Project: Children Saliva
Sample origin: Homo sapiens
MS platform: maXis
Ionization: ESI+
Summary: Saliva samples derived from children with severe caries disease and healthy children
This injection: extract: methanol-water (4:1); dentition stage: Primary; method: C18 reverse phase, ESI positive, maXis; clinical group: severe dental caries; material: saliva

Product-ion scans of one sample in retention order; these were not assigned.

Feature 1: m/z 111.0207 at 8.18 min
(90.5056, 608)
(98.5114, 613)
(99.5120, 999)
(101.8302, 124)
(108.5153, 835)

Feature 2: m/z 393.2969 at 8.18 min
(102.9860, 12)
(113.1342, 32)
(125.0984, 12)
(149.0232, 118)
(149.0735, 18)
(150.0300, 15)
(167.0349, 66)
(168.0349, 9)
(168.1108, 28)
(171.0284, 11)
(177.0870, 31)
(180.1823, 19)
(182.1648, 6)
(195.1723, 9)
(207.1022, 18)
(225.0629, 17)
(264.2648, 12)
(281.1619, 16)
(283.1499, 51)
(286.1430, 13)
(289.1895, 9)
(307.1939, 18)
(310.1635, 24)
(332.9586, 9)
(391.3158, 10)
(393.2972, 999)

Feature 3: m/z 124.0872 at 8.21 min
(84.0560, 56)
(124.0876, 999)

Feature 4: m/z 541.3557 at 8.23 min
(140.0285, 302)
(151.1106, 248)
(156.9892, 215)
(193.0831, 231)
(196.9624, 198)
(203.1387, 261)
(223.0683, 342)
(253.1426, 335)
(265.9125, 194)
(290.9378, 275)
(318.1647, 298)
(341.2458, 198)
(347.1712, 278)
(361.1922, 386)
(417.2549, 999)
(424.9923, 241)
(429.3011, 221)
(429.3500, 231)
(462.2920, 221)
(473.3111, 899)
(474.3217, 352)
(482.7536, 231)
(496.3001, 379)
(497.3051, 791)
(498.4222, 278)
(499.3364, 251)
(514.3647, 198)
(541.3586, 557)

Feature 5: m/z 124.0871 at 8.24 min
(115.9631, 44)
(124.0868, 999)

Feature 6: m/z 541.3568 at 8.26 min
(112.0734, 472)
(125.0966, 521)
(163.0757, 418)
(185.0737, 331)
(195.1370, 564)
(233.1759, 369)
(257.1607, 353)
(277.1386, 266)
(299.1942, 282)
(301.0589, 374)
(306.2384, 358)
(307.1419, 271)
(327.1765, 353)
(356.0555, 385)
(363.2184, 624)
(418.1919, 407)
(418.2606, 423)
(463.4050, 353)
(475.3776, 288)
(483.3157, 445)
(495.3799, 798)
(507.4119, 570)
(525.4076, 282)
(526.0924, 320)
(527.3361, 320)
(538.3918, 445)
(539.3344, 364)
(539.3807, 999)

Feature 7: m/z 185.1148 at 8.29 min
(99.9679, 166)
(143.9586, 399)
(145.0993, 301)
(145.9517, 57)
(179.9928, 193)
(181.1258, 187)
(185.1152, 999)

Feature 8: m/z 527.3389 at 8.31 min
(99.0786, 511)
(102.0756, 366)
(169.0222, 285)
(189.1607, 230)
(196.1321, 289)
(241.2273, 402)
(311.2575, 230)
(333.1550, 240)
(357.2349, 235)
(358.1050, 303)
(369.3261, 253)
(430.7558, 316)
(444.2728, 217)
(458.4007, 312)
(463.3817, 280)
(468.3680, 276)
(482.2908, 583)
(483.2892, 954)
(484.3132, 298)
(496.3288, 344)
(508.3557, 430)
(509.3967, 253)
(524.3381, 235)
(524.3978, 271)
(525.2845, 660)
(525.4323, 999)
(525.6124, 362)
(527.3362, 353)

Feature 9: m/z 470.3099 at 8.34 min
(113.0945, 41)
(137.1343, 40)
(151.0264, 40)
(195.1390, 79)
(255.1630, 62)
(423.3492, 68)
(468.4044, 999)
(470.3090, 310)

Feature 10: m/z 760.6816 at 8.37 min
(184.0726, 863)
(195.1376, 622)
(237.1474, 131)
(238.9665, 105)
(239.0023, 988)
(254.9952, 210)
(255.1566, 252)
(270.9909, 119)
(321.3165, 125)
(338.3427, 806)
(339.3516, 117)
(407.1952, 167)
(408.1938, 118)
(423.3477, 999)
(424.3523, 415)
(425.2038, 108)
(426.2131, 205)
(433.2964, 200)
(509.2917, 164)
(576.3937, 180)
(593.3932, 122)
(601.4871, 482)
(602.4883, 135)
(677.4931, 337)
(679.4951, 116)
(745.5859, 217)
(757.5526, 162)
(758.5367, 138)

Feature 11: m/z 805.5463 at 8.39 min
(184.0699, 421)
(284.9556, 529)
(285.9492, 283)
(286.9476, 213)
(298.9690, 373)
(299.9672, 182)
(300.9653, 350)
(301.9601, 158)
(316.9861, 154)
(318.9788, 223)
(344.1362, 150)
(369.0528, 201)
(383.0660, 266)
(400.0689, 174)
(453.1353, 252)
(471.1521, 216)
(472.1436, 161)
(538.2420, 233)
(538.8333, 154)
(555.2430, 175)
(569.2714, 143)
(653.3552, 214)
(721.4405, 213)
(738.4463, 174)
(802.7117, 154)
(803.6385, 184)
(803.6727, 169)
(805.5430, 999)

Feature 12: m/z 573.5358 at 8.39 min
(83.0626, 128)
(87.0479, 106)
(155.0166, 126)
(169.0320, 99)
(177.0935, 131)
(178.9982, 100)
(181.0576, 93)
(193.1287, 114)
(196.9763, 81)
(252.1321, 87)
(263.1552, 88)
(281.1073, 116)
(341.1921, 86)
(379.1440, 101)
(434.4099, 99)
(435.3534, 85)
(476.2911, 88)
(478.1445, 120)
(500.4428, 308)
(502.4546, 145)
(503.4593, 112)
(535.1821, 88)
(570.7744, 123)
(571.1289, 199)
(571.3305, 154)
(571.3995, 359)
(571.4463, 114)
(573.5355, 999)

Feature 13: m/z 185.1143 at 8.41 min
(119.9742, 124)
(126.9650, 111)
(143.9608, 83)
(144.9803, 101)
(185.1170, 999)

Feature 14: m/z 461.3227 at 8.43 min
(109.1013, 32)
(124.0874, 38)
(143.0930, 21)
(149.0488, 20)
(174.0768, 21)
(183.1335, 21)
(184.0736, 22)
(202.0362, 25)
(207.0360, 36)
(215.1402, 24)
(223.0632, 59)
(225.0446, 72)
(262.1570, 32)
(266.9988, 26)
(277.2601, 25)
(279.1655, 22)
(281.0461, 28)
(297.0797, 45)
(299.0586, 63)
(300.0703, 20)
(317.2272, 25)
(322.2738, 27)
(334.9930, 26)
(355.0854, 33)
(371.1020, 40)
(441.2098, 25)
(459.2534, 46)
(461.3241, 999)

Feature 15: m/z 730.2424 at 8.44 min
(143.0871, 211)
(177.0252, 274)
(184.0789, 367)
(223.0703, 361)
(251.2686, 188)
(281.1642, 214)
(285.1664, 326)
(319.1459, 236)
(326.0092, 306)
(341.1140, 239)
(342.0290, 195)
(356.0914, 220)
(371.1005, 271)
(387.2504, 160)
(400.9504, 211)
(430.0917, 227)
(431.0854, 271)
(437.3260, 249)
(445.1248, 207)
(446.1341, 204)
(448.1342, 160)
(495.1561, 255)
(534.3796, 185)
(589.5630, 172)
(711.5542, 252)
(712.5693, 160)
(728.6041, 409)
(730.2438, 999)

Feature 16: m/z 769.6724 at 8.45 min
(164.9843, 71)
(179.0011, 209)
(180.0029, 33)
(180.9802, 68)
(182.9977, 27)
(194.9945, 70)
(195.9942, 14)
(196.9735, 50)
(197.0106, 56)
(198.9879, 24)
(210.9886, 23)
(211.9904, 16)
(213.0049, 73)
(214.9856, 40)
(229.0034, 70)
(230.0022, 17)
(236.0257, 16)
(247.0113, 17)
(249.0788, 27)
(281.1158, 22)
(283.0833, 15)
(435.2812, 43)
(436.2754, 33)
(437.2815, 15)
(449.2987, 32)
(451.2693, 15)
(768.1287, 15)
(769.6732, 999)

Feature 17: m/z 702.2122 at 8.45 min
(167.0540, 179)
(179.0052, 132)
(194.9928, 125)
(223.0660, 278)
(224.0658, 163)
(239.0020, 135)
(265.0193, 144)
(266.9989, 130)
(281.0508, 368)
(285.0164, 203)
(297.0815, 304)
(298.0824, 237)
(299.0629, 334)
(324.9864, 204)
(341.0134, 172)
(342.0244, 122)
(355.0679, 685)
(356.0688, 296)
(359.0338, 151)
(360.0377, 168)
(371.0998, 999)
(372.1072, 190)
(373.0839, 248)
(429.0889, 295)
(445.1179, 519)
(446.1182, 271)
(447.1221, 182)
(702.2184, 159)

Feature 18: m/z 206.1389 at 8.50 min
(151.1458, 53)
(164.9782, 172)
(170.1206, 188)
(188.0234, 194)
(188.1298, 242)
(206.1361, 999)

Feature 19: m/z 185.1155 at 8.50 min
(101.9634, 184)
(117.9787, 266)
(130.1313, 297)
(143.9570, 37)
(149.1239, 256)
(161.9666, 368)
(162.0659, 205)
(167.2037, 194)
(185.1142, 999)

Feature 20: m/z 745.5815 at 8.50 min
(224.9897, 785)
(225.9867, 137)
(226.9845, 166)
(238.9647, 237)
(239.0034, 362)
(239.9709, 103)
(240.0071, 99)
(240.9885, 181)
(254.9967, 287)
(256.9839, 104)
(257.0127, 89)
(270.9894, 110)
(309.0798, 123)
(325.0771, 334)
(340.0959, 86)
(341.1020, 92)
(393.1741, 190)
(409.1739, 91)
(411.1802, 112)
(425.2080, 98)
(426.2097, 87)
(495.2693, 97)
(509.2956, 123)
(577.3660, 167)
(663.4647, 99)
(677.4823, 173)
(678.4835, 162)
(745.5796, 999)

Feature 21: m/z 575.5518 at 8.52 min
(123.1163, 76)
(131.0004, 37)
(137.1255, 55)
(151.1527, 34)
(192.9823, 36)
(194.9978, 41)
(206.2072, 41)
(251.1822, 36)
(255.9911, 51)
(322.2806, 50)
(333.2083, 40)
(393.2578, 41)
(436.4107, 60)
(458.9713, 33)
(475.0071, 35)
(493.2717, 35)
(497.3622, 40)
(500.4404, 101)
(502.4568, 278)
(503.4651, 110)
(513.3481, 55)
(514.3394, 58)
(533.3756, 50)
(556.3194, 33)
(559.5760, 45)
(573.4246, 57)
(573.5399, 246)
(575.5494, 999)

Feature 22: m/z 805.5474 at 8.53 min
(184.0724, 392)
(239.0001, 252)
(284.9521, 999)
(285.9551, 169)
(286.9528, 236)
(298.9691, 680)
(299.9703, 124)
(300.9503, 283)
(303.9673, 114)
(314.9641, 163)
(316.9468, 110)
(369.0500, 199)
(383.0663, 152)
(387.0586, 215)
(389.2648, 122)
(399.0560, 182)
(401.0758, 140)
(453.1387, 280)
(455.1560, 123)
(471.1483, 194)
(485.1721, 162)
(493.1745, 126)
(555.2530, 123)
(556.2567, 171)
(738.4415, 123)
(802.5679, 118)
(803.6845, 161)
(805.5480, 939)

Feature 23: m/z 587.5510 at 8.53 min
(95.0612, 68)
(101.0589, 86)
(102.9869, 103)
(113.0990, 116)
(123.1184, 99)
(127.1485, 91)
(163.0511, 83)
(163.0745, 66)
(164.0784, 68)
(177.0884, 167)
(207.0979, 82)
(212.9815, 104)
(239.1274, 131)
(242.0082, 70)
(283.1505, 90)
(302.2979, 66)
(313.1588, 98)
(359.2040, 102)
(361.2198, 74)
(361.2543, 83)
(411.3903, 99)
(413.6658, 135)
(446.4008, 74)
(514.4697, 144)
(516.4934, 120)
(553.4106, 66)
(569.4193, 66)
(587.5567, 999)

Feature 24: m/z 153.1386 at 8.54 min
(97.0963, 123)
(113.0721, 305)
(153.1404, 999)

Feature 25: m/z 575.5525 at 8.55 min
(101.0697, 32)
(105.0015, 42)
(120.9991, 39)
(124.1144, 40)
(179.1041, 27)
(186.1681, 29)
(210.9927, 28)
(241.9835, 31)
(265.2412, 33)
(267.2537, 30)
(274.9378, 30)
(281.1040, 33)
(309.0973, 51)
(405.2494, 28)
(413.3270, 29)
(436.4108, 60)
(475.2948, 29)
(477.4427, 51)
(495.2920, 32)
(501.4491, 54)
(502.4761, 133)
(513.3472, 50)
(514.2413, 40)
(535.3290, 49)
(573.4142, 62)
(573.5359, 266)
(573.5859, 27)
(575.5498, 999)

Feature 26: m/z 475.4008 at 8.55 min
(111.1179, 346)
(119.0857, 373)
(121.0123, 561)
(124.0836, 281)
(153.0008, 850)
(165.0708, 294)
(167.1448, 412)
(171.0147, 460)
(179.0420, 346)
(205.1121, 434)
(215.1516, 320)
(217.1710, 482)
(223.1177, 316)
(228.9911, 368)
(230.0033, 355)
(252.0577, 267)
(287.1675, 969)
(304.2170, 276)
(373.2742, 359)
(389.2104, 430)
(390.1967, 294)
(405.3103, 272)
(409.3078, 351)
(433.2909, 465)
(438.3888, 307)
(458.4223, 337)
(473.3586, 780)
(473.4038, 999)

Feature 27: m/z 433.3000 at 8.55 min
(139.0057, 137)
(141.1261, 143)
(141.1609, 210)
(164.9851, 106)
(178.9991, 160)
(194.9964, 308)
(198.9914, 99)
(209.0853, 102)
(212.9902, 116)
(245.1481, 143)
(247.0079, 99)
(249.0815, 116)
(265.0603, 126)
(307.1948, 142)
(309.2787, 120)
(361.0507, 112)
(372.3242, 139)
(375.3321, 139)
(397.2307, 105)
(397.3566, 95)
(399.3450, 173)
(401.1356, 108)
(415.1461, 160)
(431.1833, 346)
(431.2251, 132)
(431.3130, 98)
(431.3607, 271)
(433.3004, 999)

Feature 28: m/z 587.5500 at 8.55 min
(123.1136, 71)
(157.1210, 57)
(175.1040, 110)
(177.0857, 112)
(207.0939, 87)
(227.0533, 81)
(275.1205, 57)
(289.1841, 69)
(293.1736, 72)
(306.9878, 98)
(318.9781, 80)
(385.2249, 70)
(404.3207, 60)
(417.2277, 72)
(443.3284, 88)
(448.4066, 65)
(450.4243, 61)
(455.2569, 85)
(499.3739, 74)
(514.4592, 315)
(515.4445, 77)
(534.3094, 69)
(556.4276, 55)
(584.3897, 134)
(585.1852, 57)
(585.3882, 57)
(585.4645, 102)
(587.5543, 999)

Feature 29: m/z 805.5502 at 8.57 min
(184.0723, 206)
(199.0924, 125)
(282.9356, 111)
(284.9553, 745)
(286.9567, 125)
(298.9712, 482)
(299.9737, 116)
(300.9490, 267)
(302.9677, 246)
(313.9556, 114)
(314.9620, 164)
(316.9464, 141)
(316.9784, 259)
(317.9367, 118)
(369.0450, 125)
(383.0638, 196)
(385.0475, 231)
(401.0746, 166)
(453.1503, 162)
(471.1450, 206)
(537.2413, 190)
(555.2484, 146)
(639.3563, 120)
(723.4336, 241)
(745.5800, 166)
(801.6679, 109)
(802.6014, 164)
(805.5482, 999)

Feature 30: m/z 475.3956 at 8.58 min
(83.0846, 273)
(97.0993, 359)
(121.0183, 262)
(127.1113, 352)
(137.0116, 643)
(141.1667, 273)
(151.1429, 419)
(202.9835, 314)
(203.9838, 314)
(205.1963, 359)
(207.1082, 270)
(213.2252, 266)
(218.1492, 273)
(221.1342, 561)
(223.1214, 322)
(239.1092, 531)
(283.2413, 254)
(311.1284, 254)
(319.1875, 292)
(321.2438, 382)
(409.2605, 270)
(430.3278, 337)
(431.1501, 310)
(434.4109, 292)
(457.3768, 367)
(473.3851, 629)
(473.4527, 307)
(475.3933, 999)

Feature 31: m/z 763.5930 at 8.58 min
(179.0060, 217)
(184.0734, 273)
(194.9931, 171)
(197.0084, 209)
(239.0061, 429)
(254.9961, 157)
(256.9795, 202)
(281.1152, 154)
(283.0909, 165)
(285.2975, 161)
(297.1092, 165)
(323.0887, 199)
(339.0895, 209)
(340.0927, 151)
(433.2979, 314)
(434.3012, 219)
(509.2969, 615)
(510.2933, 308)
(601.4804, 999)
(602.4858, 602)
(603.4937, 400)
(677.4899, 171)
(678.4830, 230)
(679.5111, 167)
(745.5818, 391)
(746.5751, 321)
(761.5272, 191)
(761.5814, 194)

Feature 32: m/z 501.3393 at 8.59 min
(85.1079, 49)
(104.9998, 148)
(109.1028, 70)
(111.1143, 70)
(123.0084, 150)
(140.0210, 45)
(167.1764, 111)
(185.0723, 55)
(220.1240, 45)
(239.1222, 53)
(245.1591, 78)
(263.1971, 123)
(291.1964, 45)
(311.9860, 51)
(317.9902, 73)
(341.2887, 65)
(346.2187, 50)
(389.2184, 200)
(392.3101, 44)
(413.2739, 49)
(421.1474, 51)
(445.2731, 50)
(463.3985, 47)
(475.4092, 139)
(476.3947, 139)
(499.3636, 48)
(499.4191, 63)
(501.3351, 999)

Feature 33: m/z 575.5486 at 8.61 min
(81.0740, 51)
(109.0977, 70)
(125.1267, 68)
(139.1136, 67)
(168.1021, 100)
(183.1384, 51)
(220.0850, 81)
(256.9888, 87)
(257.0202, 74)
(257.2093, 58)
(282.0590, 55)
(345.1631, 109)
(346.1644, 52)
(375.2747, 54)
(401.2190, 54)
(436.3974, 129)
(457.2886, 57)
(465.3054, 60)
(501.4393, 94)
(502.4653, 51)
(503.4581, 97)
(513.3464, 215)
(514.3662, 131)
(535.3372, 202)
(539.4485, 72)
(573.5305, 166)
(573.5686, 55)
(575.5505, 999)

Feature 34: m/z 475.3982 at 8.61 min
(85.0661, 143)
(104.9972, 148)
(111.0835, 144)
(120.9946, 124)
(121.0086, 127)
(137.0094, 170)
(149.1327, 141)
(151.1590, 158)
(153.1639, 133)
(171.0001, 177)
(171.0155, 116)
(207.2111, 107)
(223.1126, 141)
(225.0821, 163)
(239.1114, 126)
(289.1792, 160)
(335.2149, 106)
(347.1877, 153)
(351.2309, 106)
(366.2041, 148)
(407.3079, 165)
(418.4445, 129)
(435.2968, 103)
(452.3113, 124)
(455.4129, 160)
(456.4797, 109)
(473.3896, 160)
(475.4045, 999)

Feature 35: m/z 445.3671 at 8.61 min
(105.0007, 267)
(120.9966, 323)
(136.0739, 435)
(148.0677, 237)
(181.1904, 258)
(191.1810, 327)
(207.2238, 314)
(220.0323, 284)
(266.9920, 314)
(295.2007, 331)
(303.2946, 280)
(308.3027, 276)
(324.9843, 366)
(341.0167, 233)
(359.0395, 293)
(361.0179, 331)
(400.3875, 250)
(405.4036, 293)
(413.3898, 319)
(429.0779, 560)
(429.1529, 405)
(429.3152, 271)
(430.1676, 284)
(430.3655, 310)
(431.0840, 319)
(443.3408, 577)
(443.3953, 271)
(445.3731, 999)

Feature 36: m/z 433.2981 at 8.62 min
(109.1037, 36)
(141.1687, 21)
(164.9872, 29)
(176.9861, 21)
(178.9977, 121)
(180.0016, 31)
(180.9837, 48)
(186.1259, 20)
(194.9942, 117)
(197.0131, 23)
(198.9868, 41)
(210.9872, 28)
(213.0088, 61)
(214.9862, 47)
(216.9975, 31)
(228.9971, 84)
(232.9953, 33)
(265.0723, 52)
(267.0937, 46)
(283.0825, 35)
(299.0815, 24)
(344.2947, 22)
(397.3669, 20)
(413.3801, 19)
(416.3932, 20)
(431.1771, 56)
(431.3821, 31)
(433.2969, 999)

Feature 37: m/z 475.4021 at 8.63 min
(110.0728, 95)
(121.1029, 78)
(137.0078, 66)
(179.0001, 115)
(179.0366, 82)
(179.0992, 70)
(185.1318, 98)
(205.1087, 105)
(211.2361, 78)
(231.2119, 82)
(239.1167, 84)
(240.1185, 65)
(252.0159, 80)
(263.1749, 70)
(267.0878, 85)
(281.1023, 77)
(357.1446, 67)
(391.3039, 64)
(404.0360, 92)
(418.2643, 81)
(433.3020, 307)
(434.2916, 103)
(458.5600, 66)
(459.4240, 66)
(473.2983, 64)
(473.3476, 73)
(473.3879, 110)
(475.3967, 999)

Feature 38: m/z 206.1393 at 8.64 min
(76.0781, 164)
(102.0542, 130)
(162.0238, 83)
(181.9817, 129)
(188.1247, 123)
(206.1365, 999)

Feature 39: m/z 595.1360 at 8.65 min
(114.0919, 82)
(207.0288, 108)
(210.0155, 97)
(223.0621, 286)
(224.0618, 140)
(225.0681, 173)
(239.0932, 124)
(266.9967, 274)
(281.0529, 409)
(282.0503, 124)
(283.0440, 112)
(285.0076, 176)
(297.0847, 712)
(299.0615, 988)
(300.0559, 122)
(301.0518, 101)
(310.3018, 122)
(354.9955, 79)
(355.0681, 999)
(356.0758, 309)
(357.0691, 316)
(371.1028, 337)
(372.0992, 117)
(373.0896, 123)
(426.2022, 84)
(466.2756, 79)
(577.1367, 92)
(593.3716, 109)

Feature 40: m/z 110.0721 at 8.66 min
(88.0031, 32)
(99.5128, 221)
(110.0720, 999)

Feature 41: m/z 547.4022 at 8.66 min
(85.1023, 203)
(91.0526, 126)
(111.1207, 135)
(120.9775, 129)
(120.9999, 159)
(122.9922, 99)
(139.0056, 372)
(163.1127, 120)
(167.1761, 135)
(190.0953, 132)
(211.0296, 103)
(213.1572, 84)
(226.0379, 114)
(238.1931, 110)
(267.2985, 86)
(271.1655, 90)
(289.1795, 83)
(291.1979, 313)
(308.1556, 113)
(308.2077, 173)
(310.9414, 102)
(318.1659, 87)
(361.2031, 380)
(457.4933, 103)
(534.6046, 105)
(545.3769, 88)
(545.5042, 162)
(547.3978, 999)

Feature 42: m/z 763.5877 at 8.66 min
(179.0037, 212)
(180.9799, 229)
(184.0721, 367)
(185.0750, 242)
(194.9960, 135)
(195.9935, 198)
(196.9706, 138)
(229.0077, 182)
(239.0018, 451)
(240.0062, 245)
(241.0086, 167)
(257.0147, 200)
(270.9954, 246)
(323.0905, 139)
(326.0927, 134)
(339.0976, 151)
(365.2064, 154)
(425.1986, 180)
(433.2957, 400)
(434.2925, 176)
(509.3128, 138)
(510.2923, 169)
(601.4819, 999)
(602.4928, 394)
(603.4973, 205)
(677.4814, 153)
(678.4785, 346)
(745.5845, 156)

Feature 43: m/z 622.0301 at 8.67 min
(83.0840, 34)
(101.0709, 36)
(111.0828, 34)
(149.0634, 48)
(178.0957, 46)
(183.1749, 41)
(207.1003, 42)
(212.9141, 54)
(257.1670, 37)
(261.2495, 36)
(268.2997, 38)
(268.9674, 31)
(287.9429, 41)
(289.9532, 37)
(313.2767, 39)
(322.2710, 35)
(351.9538, 42)
(413.9737, 49)
(519.4299, 29)
(535.3763, 30)
(540.0048, 100)
(541.9395, 33)
(558.0267, 48)
(579.3702, 36)
(581.3698, 79)
(619.1197, 62)
(619.4503, 32)
(622.0301, 999)

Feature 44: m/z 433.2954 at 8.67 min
(95.0917, 59)
(142.1637, 61)
(179.0007, 198)
(180.9738, 112)
(182.9768, 83)
(194.9928, 113)
(196.0015, 78)
(196.9811, 81)
(197.0067, 66)
(199.9760, 84)
(207.1423, 60)
(210.0885, 71)
(213.0010, 89)
(213.0399, 95)
(214.9814, 145)
(220.0273, 68)
(231.0044, 102)
(247.2421, 66)
(267.1003, 118)
(281.1115, 68)
(285.2113, 58)
(371.3370, 89)
(416.1485, 73)
(431.1792, 231)
(431.3546, 150)
(431.3892, 134)
(431.4207, 73)
(433.3002, 999)

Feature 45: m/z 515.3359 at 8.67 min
(97.1025, 202)
(100.0794, 130)
(102.9866, 65)
(123.1135, 158)
(165.1664, 69)
(177.1116, 106)
(207.2045, 100)
(240.9500, 91)
(249.1199, 122)
(251.0463, 164)
(277.1739, 82)
(277.2848, 88)
(305.0911, 68)
(307.1084, 203)
(309.1118, 75)
(331.3306, 74)
(345.1690, 96)
(347.3402, 67)
(356.3293, 69)
(363.1713, 360)
(403.2154, 74)
(419.2402, 180)
(454.4379, 94)
(473.3159, 107)
(475.3084, 165)
(495.3946, 74)
(513.3576, 102)
(515.3286, 999)

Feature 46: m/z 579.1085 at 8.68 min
(83.0877, 221)
(101.0700, 287)
(123.1190, 209)
(124.0834, 194)
(149.0434, 469)
(193.1222, 187)
(231.1104, 287)
(251.0486, 187)
(256.9835, 214)
(341.0132, 206)
(359.0253, 250)
(382.2562, 191)
(393.1696, 194)
(419.2353, 361)
(474.9898, 361)
(475.2986, 272)
(476.9934, 277)
(559.4571, 304)
(560.1501, 189)
(563.0811, 793)
(564.0727, 466)
(565.0643, 228)
(565.3037, 194)
(575.5623, 329)
(576.4280, 567)
(576.5594, 999)
(577.4526, 574)
(577.5564, 304)

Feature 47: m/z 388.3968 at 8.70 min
(109.1034, 67)
(112.1164, 40)
(124.0747, 58)
(149.0256, 64)
(155.1030, 65)
(166.1642, 43)
(177.0915, 111)
(177.1579, 51)
(204.1825, 54)
(205.1923, 52)
(207.0961, 43)
(217.1998, 71)
(257.2274, 68)
(260.2447, 67)
(261.2560, 69)
(273.2612, 38)
(281.1636, 39)
(283.1535, 135)
(302.2820, 59)
(309.0291, 46)
(335.2385, 41)
(359.1968, 80)
(369.3508, 126)
(370.3567, 47)
(371.3477, 51)
(372.3753, 45)
(386.3226, 89)
(388.3931, 999)

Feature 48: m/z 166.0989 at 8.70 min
(83.0678, 39)
(107.0595, 170)
(124.0852, 76)
(125.0794, 92)
(139.0949, 205)
(149.0715, 303)
(166.0982, 999)

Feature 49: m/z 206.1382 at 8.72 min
(102.0525, 99)
(123.0393, 24)
(165.1144, 70)
(169.1579, 79)
(170.1250, 79)
(178.1309, 97)
(179.0845, 110)
(188.1387, 52)
(206.1404, 999)

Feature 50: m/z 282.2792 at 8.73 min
(95.0844, 190)
(109.0606, 138)
(140.1135, 204)
(152.1502, 119)
(169.9919, 175)
(177.0881, 181)
(205.1177, 213)
(212.1963, 152)
(221.1583, 79)
(225.0903, 198)
(240.2669, 142)
(282.2758, 999)

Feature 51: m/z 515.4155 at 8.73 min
(83.0835, 243)
(95.0872, 110)
(102.9835, 223)
(105.0020, 316)
(120.9952, 518)
(123.0125, 124)
(125.1361, 227)
(127.1478, 108)
(127.1653, 164)
(149.0290, 111)
(152.1506, 128)
(185.0367, 135)
(205.1886, 98)
(207.2111, 127)
(237.1030, 102)
(259.2174, 104)
(289.1866, 500)
(291.1950, 351)
(313.2168, 177)
(347.2163, 207)
(445.2728, 104)
(476.2961, 104)
(476.4053, 140)
(497.4258, 116)
(499.4190, 999)
(500.4258, 267)
(513.4232, 156)
(515.4101, 197)
